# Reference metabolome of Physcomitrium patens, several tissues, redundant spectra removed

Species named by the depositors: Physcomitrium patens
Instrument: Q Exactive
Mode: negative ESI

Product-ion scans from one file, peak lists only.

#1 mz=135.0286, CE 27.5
[59.0124, 10]; [71.0124, 5]; [72.9917, 14]; [75.0073, 100]; [89.0230, 10]; [117.0179, 3]; [135.0287, 34]

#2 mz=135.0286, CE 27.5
[59.0124, 10]; [71.0124, 4]; [72.9917, 16]; [75.0073, 100]; [89.0230, 10]; [107.0491, 3]; [117.0181, 2]; [135.0288, 35]

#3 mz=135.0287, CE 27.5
[59.0124, 12]; [71.0125, 7]; [72.9917, 14]; [75.0073, 100]; [87.0075, 2]; [89.0230, 8]; [92.0491, 5]; [93.0332, 7]; [99.9242, 11]; [106.0413, 3]; [107.0489, 15]; [108.0203, 4]; [117.0179, 3]; [135.0286, 39]

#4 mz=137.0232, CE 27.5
[93.0331, 100]; [94.0364, 2]; [109.0281, 4]; [137.0232, 40]

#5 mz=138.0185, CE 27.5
[67.0174, 2]; [93.0335, 2]; [94.0283, 3]; [94.0365, 7]; [108.0203, 53]; [108.0442, 1]; [109.0237, 1]; [111.0072, 4]; [138.0184, 100]

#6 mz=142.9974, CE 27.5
[55.0176, 6]; [57.0332, 18]; [59.0124, 13]; [69.0331, 19]; [71.0124, 100]; [73.0279, 9]; [83.0125, 7]; [85.0281, 68]; [87.0072, 19]; [87.0437, 13]; [96.9917, 8]; [97.0281, 17]; [99.0437, 7]; [112.9866, 9]; [113.0231, 12]; [124.9868, 23]; [125.0232, 17]; [142.9975, 31]

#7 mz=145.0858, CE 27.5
[83.0487, 3]; [85.0278, 3]; [99.0801, 100]; [101.0595, 3]; [127.0752, 3]; [145.0859, 47]

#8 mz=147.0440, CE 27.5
[57.0332, 9]; [59.0124, 100]; [61.9870, 40]; [70.0286, 3]; [71.0124, 53]; [72.9916, 7]; [75.0073, 34]; [83.0126, 5]; [85.0279, 6]; [87.0072, 8]; [89.0230, 11]; [99.0074, 25]; [101.0231, 4]; [111.0075, 7]; [117.0180, 3]; [119.0489, 5]; [129.0183, 9]; [147.0441, 92]

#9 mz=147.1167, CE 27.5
[57.0331, 3]; [59.0124, 31]; [61.9869, 100]; [71.0124, 22]; [75.0073, 13]; [85.0281, 2]; [87.0073, 3]; [89.0231, 3]; [99.0074, 13]; [129.0181, 3]; [147.1168, 21]

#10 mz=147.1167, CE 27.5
[57.0330, 3]; [59.0124, 38]; [61.9869, 100]; [71.0124, 21]; [75.0073, 13]; [85.0281, 3]; [87.0073, 3]; [89.0232, 2]; [99.0074, 14]; [105.0180, 2]; [129.0183, 2]; [147.1167, 16]

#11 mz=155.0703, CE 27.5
[55.0175, 8]; [57.0332, 23]; [58.0046, 9]; [59.0124, 10]; [81.0332, 9]; [83.0127, 9]; [83.0488, 17]; [85.0282, 7]; [93.0331, 35]; [96.9587, 100]; [109.0281, 7]; [109.0648, 6]; [111.0437, 23]; [111.0802, 39]; [113.0226, 6]; [137.0230, 9]; [140.0103, 13]; [155.0703, 71]

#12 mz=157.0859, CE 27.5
[57.0331, 100]; [59.0124, 16]; [69.0330, 5]; [75.0073, 5]; [83.0488, 5]; [85.0281, 5]; [85.0643, 10]; [87.0072, 5]; [95.0487, 7]; [97.0644, 4]; [99.0073, 8]; [99.0802, 5]; [111.0801, 8]; [113.0591, 5]; [113.0958, 58]; [115.0025, 9]; [127.0024, 31]; [157.0859, 45]

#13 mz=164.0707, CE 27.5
[72.0077, 41]; [91.0538, 4]; [147.0441, 100]; [148.0474, 2]; [164.0707, 44]

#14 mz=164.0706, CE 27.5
[59.0123, 4]; [72.0076, 27]; [77.0382, 10]; [91.0543, 3]; [92.0491, 8]; [93.0330, 11]; [94.0287, 4]; [107.0490, 6]; [119.0489, 8]; [120.0442, 14]; [120.0524, 29]; [121.0282, 100]; [135.0438, 23]; [136.0389, 8]; [137.0233, 4]; [147.0441, 69]; [149.0588, 4]; [164.0706, 54]

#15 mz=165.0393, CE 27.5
[59.0125, 10]; [71.0124, 7]; [72.9916, 4]; [73.0280, 3]; [75.0073, 36]; [87.0073, 100]; [89.0230, 3]; [99.0073, 17]; [101.0231, 5]; [105.0180, 73]; [117.0180, 3]; [147.0286, 9]; [165.0395, 67]

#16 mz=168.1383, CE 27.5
[58.0284, 100]; [61.9869, 3]; [82.9527, 5]; [108.0441, 5]; [168.1382, 7]

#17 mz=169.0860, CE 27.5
[55.0177, 4]; [59.0125, 3]; [69.0334, 4]; [71.0126, 4]; [71.0491, 4]; [97.0280, 7]; [97.0650, 2]; [99.0074, 100]; [100.0153, 12]; [107.0493, 3]; [123.0443, 5]; [125.0599, 5]; [125.0961, 18]; [126.9028, 5]; [132.0052, 3]; [134.8644, 3]; [151.0393, 5]; [169.0861, 10]

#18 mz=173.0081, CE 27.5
[67.0174, 4]; [71.0124, 19]; [73.0281, 5]; [83.0122, 2]; [85.0280, 100]; [93.0331, 16]; [99.0073, 9]; [111.0074, 15]; [111.0437, 3]; [112.9867, 2]; [124.9867, 7]; [129.0181, 15]; [137.0231, 2]; [142.9974, 10]; [154.9974, 2]; [173.0083, 5]

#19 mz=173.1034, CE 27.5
[93.0331, 3]; [131.0814, 100]; [156.0769, 3]; [173.1035, 5]

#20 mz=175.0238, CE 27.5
[59.0124, 27]; [71.0124, 34]; [72.0076, 7]; [72.9918, 3]; [73.0281, 3]; [85.0279, 3]; [87.0073, 94]; [89.0343, 27]; [115.0024, 100]; [132.0404, 5]; [175.0240, 24]

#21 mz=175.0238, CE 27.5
[59.0124, 28]; [71.0124, 36]; [72.0077, 4]; [72.9917, 4]; [73.0280, 3]; [85.0281, 2]; [87.0073, 92]; [89.0342, 17]; [115.0023, 100]; [132.0403, 3]; [175.0240, 24]

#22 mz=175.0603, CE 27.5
[59.0124, 10]; [71.0124, 4]; [85.0645, 42]; [87.0073, 5]; [113.0595, 39]; [115.0026, 4]; [115.0387, 100]; [131.0702, 9]; [157.0495, 9]; [175.0604, 48]

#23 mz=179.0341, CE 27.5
[59.0124, 19]; [71.0124, 15]; [85.0281, 2]; [87.0073, 6]; [89.0230, 8]; [99.0073, 2]; [101.0230, 2]; [107.0488, 2]; [134.0361, 8]; [135.0439, 100]; [136.0474, 2]; [161.0445, 3]; [179.0342, 15]

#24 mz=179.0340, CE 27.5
[59.0124, 22]; [71.0124, 16]; [85.0281, 3]; [87.0073, 6]; [89.0229, 8]; [101.0231, 3]; [134.0361, 7]; [135.0439, 100]; [136.0476, 2]; [161.0444, 4]; [179.0342, 16]

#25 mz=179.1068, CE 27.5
[59.0124, 100]; [71.0123, 8]; [87.0073, 5]; [89.0229, 4]; [101.0230, 2]; [107.0851, 16]; [135.1166, 12]; [161.0445, 3]; [161.0970, 6]; [177.0913, 3]; [179.1069, 20]

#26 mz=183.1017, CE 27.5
[59.0124, 18]; [68.9943, 70]; [71.0123, 5]; [83.0487, 3]; [85.0279, 2]; [93.0695, 5]; [94.0281, 2]; [101.0229, 4]; [111.0437, 4]; [112.9842, 100]; [121.0646, 3]; [121.1011, 3]; [123.0439, 2]; [139.0750, 3]; [139.1116, 4]; [153.0910, 10]; [165.0912, 4]; [183.1019, 21]

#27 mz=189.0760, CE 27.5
[59.0124, 56]; [103.0387, 100]

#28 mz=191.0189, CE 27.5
[57.0331, 6]; [59.0124, 2]; [67.0175, 3]; [85.0281, 29]; [87.0073, 51]; [111.0074, 100]; [129.0179, 5]; [173.0082, 2]; [191.0189, 12]

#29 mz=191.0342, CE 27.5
[59.0124, 3]; [121.0282, 100]; [147.0440, 7]; [191.0344, 6]

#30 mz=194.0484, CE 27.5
[75.0073, 3]; [79.9559, 55]; [80.9637, 2]; [106.9795, 5]; [129.0181, 1]; [194.0485, 100]

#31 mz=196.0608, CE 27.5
[61.9869, 6]; [66.0334, 2]; [82.0284, 6]; [94.0286, 3]; [96.0077, 4]; [103.9188, 2]; [108.0805, 100]; [124.0389, 2]; [152.0706, 39]; [152.1064, 6]; [160.8411, 50]; [196.0605, 14]

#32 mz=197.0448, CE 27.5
[82.0283, 5]; [95.0124, 21]; [96.0076, 9]; [100.0391, 2]; [106.0049, 3]; [108.0444, 2]; [109.0282, 2]; [121.0282, 22]; [123.0075, 78]; [125.0232, 2]; [137.0232, 2]; [138.0309, 17]; [153.0547, 15]; [162.8383, 2]; [166.9976, 51]; [182.0212, 100]; [183.0241, 2]; [197.0448, 30]

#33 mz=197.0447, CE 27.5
[82.0294, 5]; [95.0125, 17]; [96.0077, 13]; [100.0398, 2]; [108.0443, 7]; [109.0290, 3]; [109.0475, 9]; [121.0282, 7]; [123.0074, 64]; [125.0232, 4]; [138.0311, 15]; [153.0375, 4]; [153.0547, 9]; [166.9976, 47]; [182.0213, 100]; [183.0249, 2]; [197.0446, 24]

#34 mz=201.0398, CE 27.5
[51.0225, 4]; [59.0124, 78]; [65.0382, 27]; [67.0175, 6]; [69.0331, 43]; [77.0382, 49]; [81.0331, 37]; [83.0123, 11]; [93.0331, 39]; [95.0488, 16]; [97.0281, 42]; [109.0281, 92]; [111.0075, 31]; [111.0436, 7]; [121.0283, 35]; [141.0182, 18]; [159.0136, 4]; [201.0398, 100]

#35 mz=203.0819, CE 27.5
[59.0124, 15]; [72.0077, 19]; [74.0233, 36]; [116.0493, 100]; [117.0526, 2]; [130.0654, 3]; [142.0651, 28]; [159.0917, 16]; [186.0552, 5]; [203.0820, 56]

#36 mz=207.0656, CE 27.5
[59.0124, 41]; [71.0124, 4]; [72.9916, 6]; [75.0073, 61]; [89.0229, 9]; [99.0073, 5]; [123.0440, 7]; [133.0283, 5]; [135.0287, 100]; [147.0287, 6]; [149.0233, 5]; [150.0311, 47]; [151.0392, 5]; [159.0438, 6]; [161.0597, 8]; [162.0310, 9]; [177.0547, 6]; [207.0657, 29]

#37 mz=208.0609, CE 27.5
[59.0124, 4]; [75.0073, 2]; [106.0411, 8]; [107.0489, 100]; [108.0203, 3]; [108.0523, 2]; [119.0491, 3]; [121.0282, 6]; [135.0288, 3]; [136.0314, 4]; [136.0756, 36]; [161.0598, 19]; [164.0705, 3]; [208.0607, 11]

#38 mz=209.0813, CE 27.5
[65.0019, 2]; [81.0331, 17]; [83.0124, 2]; [107.0126, 2]; [121.0282, 7]; [122.0362, 6]; [123.0803, 8]; [125.0233, 8]; [125.0596, 11]; [151.0027, 3]; [165.0910, 75]; [166.0945, 2]; [191.0709, 2]; [209.0813, 100]

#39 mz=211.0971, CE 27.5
[59.0125, 14]; [149.0962, 14]; [167.1068, 100]; [168.1104, 2]; [181.0135, 2]; [196.0365, 2]; [211.0967, 6]

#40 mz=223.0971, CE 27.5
[59.0124, 73]; [107.0851, 9]; [133.1014, 4]; [135.1168, 32]; [161.0960, 6]; [177.0912, 2]; [179.1069, 100]; [180.1105, 4]

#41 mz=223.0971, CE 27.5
[59.0124, 85]; [69.0331, 2]; [106.0413, 3]; [107.0852, 10]; [133.1013, 3]; [135.1167, 29]; [141.0161, 3]; [159.0806, 2]; [161.0964, 9]; [177.0914, 3]; [179.1069, 100]; [180.1100, 3]

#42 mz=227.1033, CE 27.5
[66.0334, 3]; [70.0284, 10]; [82.0284, 4]; [82.0648, 4]; [98.0233, 100]; [98.0484, 2]; [155.1181, 2]; [165.1017, 4]; [183.1134, 3]; [227.1035, 5]

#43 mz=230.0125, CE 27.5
[59.0123, 6]; [73.0101, 6]; [80.0489, 2]; [82.0283, 8]; [96.0440, 33]; [98.9896, 7]; [108.0442, 26]; [114.0006, 94]; [122.0602, 2]; [128.0343, 2]; [130.0858, 5]; [142.0320, 100]; [143.0361, 2]; [186.0223, 39]; [187.1076, 6]; [230.0126, 82]

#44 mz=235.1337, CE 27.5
[59.0124, 100]; [94.0285, 2]; [163.1118, 30]; [191.1434, 13]; [217.1226, 3]; [235.1337, 31]

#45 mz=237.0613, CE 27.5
[57.0332, 3]; [85.0281, 2]; [87.0073, 100]; [129.0181, 17]; [237.0614, 5]

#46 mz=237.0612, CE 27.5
[57.0332, 3]; [85.0280, 2]; [87.0073, 100]; [89.0230, 8]; [129.0181, 19]; [237.0616, 5]

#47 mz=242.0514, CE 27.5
[61.9869, 100]

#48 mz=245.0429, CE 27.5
[78.9576, 100]; [96.9682, 10]; [152.9947, 74]; [171.0054, 32]; [245.0430, 80]

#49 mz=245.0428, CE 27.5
[78.9576, 100]; [96.9682, 10]; [152.9947, 69]; [171.0054, 31]; [245.0430, 69]

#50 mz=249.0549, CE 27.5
[59.0124, 8]; [74.0235, 3]; [75.0074, 3]; [82.0286, 2]; [84.0440, 4]; [86.0233, 10]; [120.0110, 11]; [127.0508, 4]; [127.0863, 14]; [128.0341, 100]; [153.0661, 6]; [171.0765, 50]; [179.0464, 2]; [189.0403, 2]; [205.1222, 2]; [231.0448, 3]; [240.7285, 2]; [249.0559, 6]

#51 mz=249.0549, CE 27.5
[59.0125, 4]; [74.0233, 4]; [82.0286, 3]; [84.0440, 5]; [86.0233, 12]; [120.0110, 11]; [121.0280, 6]; [127.0502, 4]; [127.0864, 16]; [128.0340, 100]; [153.0661, 8]; [171.0765, 49]; [191.0337, 4]; [215.0679, 2]; [231.0439, 4]; [249.0556, 7]

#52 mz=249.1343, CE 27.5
[55.0174, 6]; [57.0331, 8]; [59.0124, 100]; [71.0124, 77]; [73.0281, 38]; [83.0125, 19]; [85.0280, 54]; [87.0075, 8]; [89.0229, 10]; [99.0077, 13]; [101.0230, 92]; [113.0231, 37]; [127.0865, 5]; [128.0342, 32]; [161.0446, 18]; [171.0763, 8]; [205.1240, 5]; [249.1348, 20]

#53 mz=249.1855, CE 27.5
[59.0124, 5]; [83.0486, 1]; [177.1637, 1]; [184.0012, 1]; [184.9998, 1]; [205.1946, 2]; [231.1751, 1]; [247.1700, 1]; [249.1859, 100]

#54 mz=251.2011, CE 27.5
[57.0332, 1]; [59.0124, 4]; [89.0227, 1]; [126.9024, 1]; [168.9132, 1]; [233.1905, 2]; [251.2015, 100]

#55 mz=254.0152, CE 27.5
[59.0124, 3]; [61.9869, 100]; [75.0073, 2]

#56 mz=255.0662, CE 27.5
[65.0018, 16]; [68.9967, 3]; [75.0072, 3]; [83.0124, 7]; [107.0125, 16]; [141.0697, 2]; [145.0648, 7]; [151.0026, 27]; [152.9166, 5]; [169.0651, 6]; [171.0442, 19]; [172.0518, 3]; [183.0807, 3]; [187.0756, 3]; [194.9273, 7]; [211.0759, 15]; [213.0555, 3]; [255.0663, 100]

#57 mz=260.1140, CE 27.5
[69.0330, 3]; [72.0440, 4]; [85.0281, 25]; [101.0230, 16]; [124.0387, 2]; [129.0181, 86]; [129.0730, 10]; [130.0861, 100]; [142.1226, 11]; [168.1021, 5]; [170.1181, 6]; [173.0630, 7]; [198.1130, 2]; [242.1031, 27]; [260.1145, 20]

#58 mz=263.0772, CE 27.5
[59.0124, 100]

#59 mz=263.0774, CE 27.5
[59.0124, 100]; [147.0665, 2]

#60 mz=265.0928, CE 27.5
[59.0124, 100]; [71.0124, 55]; [72.9916, 2]; [82.0284, 2]; [85.0281, 39]; [87.0073, 3]; [89.0230, 83]; [95.0126, 3]; [101.0230, 29]; [113.0231, 28]; [119.0337, 32]; [131.0334, 4]; [143.0337, 5]; [149.0446, 3]; [161.0441, 5]; [179.0551, 8]; [265.0918, 5]
